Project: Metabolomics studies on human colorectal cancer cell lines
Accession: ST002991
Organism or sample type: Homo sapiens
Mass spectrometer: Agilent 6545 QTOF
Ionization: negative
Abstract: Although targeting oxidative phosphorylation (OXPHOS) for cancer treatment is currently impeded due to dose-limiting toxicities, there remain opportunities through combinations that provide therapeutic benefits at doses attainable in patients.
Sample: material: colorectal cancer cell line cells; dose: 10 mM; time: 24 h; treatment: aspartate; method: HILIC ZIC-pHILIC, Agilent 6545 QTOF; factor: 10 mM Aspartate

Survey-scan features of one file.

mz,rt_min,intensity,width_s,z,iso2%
172.958,15.23,1.2e5,39,-,-
136.937,15.27,1.5e4,34,-,-
154.962,15.28,2.4e4,37,-,-
560.899,15.32,1.5e4,22,-,-
165.040,15.34,2.3e4,16,-,-
417.096,15.38,1.3e4,7,-,-
126.905,15.39,1.8e4,138,-,-
170.833,15.49,1.5e4,18,-,-
286.911,15.50,3.1e4,19,-,-
210.949,15.51,1.9e4,42,-,-
210.931,15.52,3.6e4,43,-,-
215.032,15.54,1.0e5,17,1,34
215.049,15.55,5.2e4,17,-,-
208.951,15.55,4.5e4,44,-,-
179.055,15.55,1.4e4,20,-,-
172.830,15.55,1.4e4,20,-,-
208.934,15.56,8.8e4,44,-,-
308.118,15.63,1.9e4,15,-,-
249.027,15.64,4.4e5,57,-,-
766.106,15.65,3.8e4,18,1,12
308.097,15.65,3.6e4,16,1,4
382.549,15.66,2.0e4,19,2,-
352.076,15.68,2.6e4,28,-,-
955.969,15.71,1.3e5,32,1,33
78.919,15.71,2.4e4,24,-,-
252.014,15.71,2.2e4,26,-,-
80.928,15.71,1.5e4,24,-,-
115.040,15.71,1.2e4,16,-,-
159.030,15.73,2.3e4,16,-,-
134.865,15.74,1.3e4,24,-,-
693.117,15.75,2.1e4,14,-,-
520.019,15.75,1.7e4,14,-,-
346.054,15.77,3.6e5,18,1,-
346.076,15.77,2.0e5,17,-,-
424.031,15.77,3.7e4,16,-,-
435.083,15.77,3.1e4,28,-,-
424.054,15.77,2.0e4,11,-,-
435.106,15.78,1.7e4,4,-,-
80.917,15.80,3.1e4,26,-,-
502.010,15.80,1.9e4,15,1,12
